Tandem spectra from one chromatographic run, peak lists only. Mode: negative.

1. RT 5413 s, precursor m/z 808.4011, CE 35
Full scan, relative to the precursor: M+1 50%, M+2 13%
strong (>30%): 254.096 407.467 455.333 478.513 486.927 589.433 657.590 725.353 728.615 734.407 740.089 749.643 755.355 764.748 765.514 773.110 789.971 791.292
medium (5-30%): 325.334 370.456 519.307 574.374

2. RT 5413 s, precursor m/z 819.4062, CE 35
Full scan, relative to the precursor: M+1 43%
strong (>30%): 449.518 493.537 503.387 531.449 547.460 559.541 621.394 665.331 674.477 713.518 757.582 772.510 775.480 801.389
medium (5-30%): 431.410 521.465 529.452 577.403 611.394 671.516 759.155 773.388

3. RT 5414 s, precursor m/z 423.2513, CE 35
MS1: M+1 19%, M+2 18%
strong (>30%): 255.251
weak (<5%): 185.049 377.013 405.081

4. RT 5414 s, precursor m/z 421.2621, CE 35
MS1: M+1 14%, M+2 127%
strong (>30%): 339.330 375.035 377.232 403.263
medium (5-30%): 263.222 273.013 281.055 313.291 325.303 334.134 336.960 341.293 343.335 361.650 362.726 365.327 376.085 383.020 415.103
weak (<5%): 213.168 237.927 333.261

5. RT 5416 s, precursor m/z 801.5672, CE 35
strong (>30%): 281.290 755.097
medium (5-30%): 329.249 441.100 470.335 491.489 507.368 537.415 559.342 569.075 590.802 622.685 657.496 686.387 707.622 711.762 738.722 755.724 757.299 783.384 793.359 797.582

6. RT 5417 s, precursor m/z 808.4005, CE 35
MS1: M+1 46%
strong (>30%): 533.052 557.662 725.776 765.702 766.432
medium (5-30%): 368.109 423.376 458.495 473.191 485.363 563.430 629.688 686.577 696.507 712.378 737.463 746.474 749.469 755.664 763.875 792.112 793.046

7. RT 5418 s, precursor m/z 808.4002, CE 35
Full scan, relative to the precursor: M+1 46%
strong (>30%): 568.460 575.000 596.179 705.416 709.095 729.682 747.838 748.959 763.582 765.204 766.849 774.555 792.541
medium (5-30%): 353.292 421.211 447.522 647.065 680.713 728.873 730.757 766.190 791.823

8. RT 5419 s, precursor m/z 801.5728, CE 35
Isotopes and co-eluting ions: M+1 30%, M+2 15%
strong (>30%): 755.316
medium (5-30%): 285.177 456.272 459.373 517.154 520.504 780.952 783.172 793.673
weak (<5%): 279.266 305.230 457.259 470.434 559.256 565.124 576.913 619.819 695.444 712.299 723.317 768.711 783.813

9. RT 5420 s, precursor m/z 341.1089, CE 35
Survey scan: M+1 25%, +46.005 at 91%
strong (>30%): 178.972 323.238
medium (5-30%): 118.941 142.894 182.914 198.997 209.064 279.204 287.238 295.274 297.122 322.228 324.164 325.370
weak (<5%): 101.009 112.971 200.049 213.128 257.182 281.315 298.241 305.371

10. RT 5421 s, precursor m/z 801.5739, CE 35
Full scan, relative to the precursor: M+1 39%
strong (>30%): 281.274 755.336 783.635
medium (5-30%): 255.264 378.227 456.434 490.718 491.381 515.258 517.031 523.093 559.574 571.431 585.215 684.709 695.533 713.674 725.647 746.975 757.679 773.295
weak (<5%): 735.271

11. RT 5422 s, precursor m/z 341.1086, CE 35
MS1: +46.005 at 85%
strong (>30%): 178.912 297.253 323.257
medium (5-30%): 101.008 112.856 118.984 142.878 161.058 199.144 257.140 272.973 279.115 295.201 322.196 325.210
weak (<5%): 184.185 208.255 209.053 227.801 253.986 285.169 287.080

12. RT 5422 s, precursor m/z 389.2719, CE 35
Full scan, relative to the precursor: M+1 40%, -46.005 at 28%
strong (>30%): 371.299
medium (5-30%): 372.301 373.316
weak (<5%): 134.910 343.379 345.363 353.301 355.405 374.306

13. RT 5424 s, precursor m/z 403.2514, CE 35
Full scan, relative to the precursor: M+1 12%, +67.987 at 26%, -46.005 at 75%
strong (>30%): 339.150 357.101 359.253 384.654 385.348
medium (5-30%): 143.032 207.162 231.176 241.935 292.804 318.917 341.217 347.007 367.416 386.170 388.277
weak (<5%): 203.089 218.979 241.090 261.780 275.283 383.047

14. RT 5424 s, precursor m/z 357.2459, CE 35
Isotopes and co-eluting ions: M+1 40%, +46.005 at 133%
strong (>30%): 339.340
medium (5-30%): 229.145 297.254 313.199 341.351
weak (<5%): 171.074 173.103 187.067 199.035 201.095 213.208 215.135 230.290 243.242 245.277 255.313 257.045 287.175 323.377 325.345 328.650 340.346

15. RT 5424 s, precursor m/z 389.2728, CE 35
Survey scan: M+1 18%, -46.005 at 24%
strong (>30%): 371.330
medium (5-30%): 343.093 372.353 373.368
weak (<5%): 134.923 345.328 353.360 374.417

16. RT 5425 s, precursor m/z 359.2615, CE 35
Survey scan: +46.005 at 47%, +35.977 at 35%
strong (>30%): 341.302
weak (<5%): 323.370 343.357

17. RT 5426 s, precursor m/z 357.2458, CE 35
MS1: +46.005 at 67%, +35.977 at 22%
strong (>30%): 339.277
medium (5-30%): 186.923 243.189 257.152 285.145 297.250 313.240 323.319 341.294
weak (<5%): 171.058 201.074 215.045 229.269 245.228 259.191 263.174 271.267 273.190 283.212 287.181 311.179 339.979

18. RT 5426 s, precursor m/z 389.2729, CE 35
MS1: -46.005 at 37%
strong (>30%): 371.331
medium (5-30%): 372.344 373.290
weak (<5%): 227.275 343.291 353.241 369.371 374.402

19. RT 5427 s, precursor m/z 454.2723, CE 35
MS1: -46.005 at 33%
strong (>30%): 408.367
medium (5-30%): 407.427 436.077
weak (<5%): 175.007 175.928 284.339 356.311 400.171 421.283 435.039

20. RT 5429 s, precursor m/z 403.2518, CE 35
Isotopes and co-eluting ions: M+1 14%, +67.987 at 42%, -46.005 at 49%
strong (>30%): 339.276 356.829 359.304 385.314 387.461
medium (5-30%): 273.056 279.273 302.201 303.125 341.308 343.107 367.126 371.218 375.401 384.379
weak (<5%): 211.131 256.928 311.098 315.009 329.378 345.135 399.410

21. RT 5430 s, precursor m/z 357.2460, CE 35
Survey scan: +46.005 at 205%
strong (>30%): 339.287
medium (5-30%): 229.143 285.304 297.319 299.232 313.184 341.321
weak (<5%): 171.201 172.986 185.200 187.038 199.193 243.236 245.220 257.138 271.260 273.308 283.307 311.170 315.276 323.304 340.075

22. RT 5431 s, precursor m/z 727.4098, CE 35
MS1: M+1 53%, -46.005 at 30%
strong (>30%): 681.208
medium (5-30%): 397.126 473.555 515.330 519.398 671.363 709.260 710.344 711.811
weak (<5%): 255.139 341.101 361.299 384.035 389.351 393.992 399.983 434.176 491.082 556.689 645.680 652.811 706.856

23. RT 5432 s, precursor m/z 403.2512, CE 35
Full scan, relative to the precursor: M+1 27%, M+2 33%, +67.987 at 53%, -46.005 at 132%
strong (>30%): 339.371 357.318 359.239 385.320 387.319
medium (5-30%): 126.896 289.186 299.316 303.249 317.691 329.345 335.118 341.182 369.313 386.278
weak (<5%): 188.971 200.944 271.201 285.279 287.248 305.917 311.288

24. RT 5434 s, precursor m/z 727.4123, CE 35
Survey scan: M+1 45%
strong (>30%): 681.109 709.249
medium (5-30%): 349.426 397.435 415.188 447.431 465.331 510.459 599.523 637.652 681.775 684.107 684.799
weak (<5%): 293.327 395.154 412.201 457.222 522.074 564.468 594.852 672.327 692.017

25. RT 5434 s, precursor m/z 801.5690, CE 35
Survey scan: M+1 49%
strong (>30%): 756.392
medium (5-30%): 282.266 370.424 592.607 728.364 758.176 761.042 785.488 794.552
weak (<5%): 308.252 442.135 469.403 472.337 480.456 553.068 562.944 622.480 635.294 705.879 720.480 734.303 784.491

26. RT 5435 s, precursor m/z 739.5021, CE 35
strong (>30%): 279.261
medium (5-30%): 383.217 477.179 541.263 566.810 688.119 693.168 721.575
weak (<5%): 347.257 367.280 525.756 578.733 585.550 631.311 643.500 651.459 654.551 675.598 680.473 702.991 705.575 707.295

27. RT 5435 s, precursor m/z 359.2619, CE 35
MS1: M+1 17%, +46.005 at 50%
strong (>30%): 341.281
weak (<5%): 313.301 315.344 343.115

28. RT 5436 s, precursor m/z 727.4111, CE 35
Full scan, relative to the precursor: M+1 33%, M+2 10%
strong (>30%): 681.455
medium (5-30%): 397.230 519.148 625.583 680.815 683.249 695.518 709.226 718.645
weak (<5%): 391.208 394.485 395.273 445.348 447.405 491.410 529.606 589.640 643.175 673.373 684.312 691.514 697.150

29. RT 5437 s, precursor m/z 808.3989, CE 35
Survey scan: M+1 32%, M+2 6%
strong (>30%): 728.625 761.591 764.427 790.363
medium (5-30%): 308.218 528.154 531.515 534.193 610.442 635.390 661.782 666.735 678.516 683.624 721.128 723.445 725.645 736.432 754.574 762.752 772.693 791.799

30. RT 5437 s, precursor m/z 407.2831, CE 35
strong (>30%): 389.290
medium (5-30%): 343.408
weak (<5%): 329.334 360.767

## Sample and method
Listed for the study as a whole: Petroselinum crispum, blank sample
Acquired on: LTQ-FT (Thermo Fisher Scientific)
Sample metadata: treatment: cultivation shelf grown, 34S labeled; tissue: root; cultivar: Paramount
Project: LC-MS analysis of parsley
